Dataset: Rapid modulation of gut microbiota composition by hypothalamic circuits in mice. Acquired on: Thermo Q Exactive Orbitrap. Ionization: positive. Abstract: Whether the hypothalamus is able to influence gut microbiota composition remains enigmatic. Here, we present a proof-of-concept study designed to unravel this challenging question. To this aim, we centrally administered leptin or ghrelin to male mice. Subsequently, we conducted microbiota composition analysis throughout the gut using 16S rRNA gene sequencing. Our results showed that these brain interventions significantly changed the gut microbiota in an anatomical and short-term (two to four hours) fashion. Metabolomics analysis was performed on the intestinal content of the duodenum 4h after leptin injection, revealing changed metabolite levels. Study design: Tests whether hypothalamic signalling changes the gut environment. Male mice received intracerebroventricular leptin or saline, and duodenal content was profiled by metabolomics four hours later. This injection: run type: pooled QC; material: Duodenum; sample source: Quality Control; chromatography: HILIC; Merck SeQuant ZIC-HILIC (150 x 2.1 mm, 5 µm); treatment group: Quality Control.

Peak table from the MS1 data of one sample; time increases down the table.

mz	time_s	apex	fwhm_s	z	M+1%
144.0807	892	1.4e5	51	-	-
180.0866	892	1.3e5	35	-	-
111.0918	892	1.2e5	16	-	-
153.0658	892	1.2e5	45	-	-
131.1179	892	1.0e5	675	-	-
142.0862	892	9.8e4	48	-	-
158.1175	892	9.1e4	26	-	-
274.0423	892	9.1e4	26	-	-
192.1019	892	8.4e4	39	-	-
116.0672	892	8.2e4	32	-	-
158.0680	892	8.1e4	22	-	-
116.0664	892	7.5e4	29	-	-
385.2554	892	7.4e4	39	-	-
90.0590	892	7.0e4	19	-	-
77.0364	892	6.1e4	55	-	-
474.0981	892	5.6e4	22	-	-
228.0371	892	4.6e4	26	-	-
179.1179	892	4.5e4	96	-	-
113.1074	892	4.5e4	51	-	-
183.1128	892	4.4e4	45	-	-
115.0502	892	4.4e4	151	-	-
149.0710	892	4.2e4	154	-	-
145.0972	892	3.7e4	64	-	-
124.1001	895	1.3e6	19	-	-
322.1870	895	9.9e5	13	1	14
86.0964	895	6.3e5	26	-	-
119.0895	895	5.5e5	26	-	-
133.0317	895	3.4e5	16	-	-
114.0623	895	3.3e5	90	-	-
331.2335	895	2.5e5	16	-	-
138.1157	895	1.7e5	16	-	-
356.1923	895	1.7e5	13	-	-
164.0917	895	1.6e5	29	-	-
146.1175	895	1.3e5	447	-	-
291.0324	895	1.2e5	13	-	-
114.0336	895	1.2e5	148	-	-
92.1102	895	9.3e4	22	-	-
134.1061	895	8.7e4	35	-	-
146.1652	895	7.7e4	77	-	-
155.0688	895	7.2e4	29	-	-
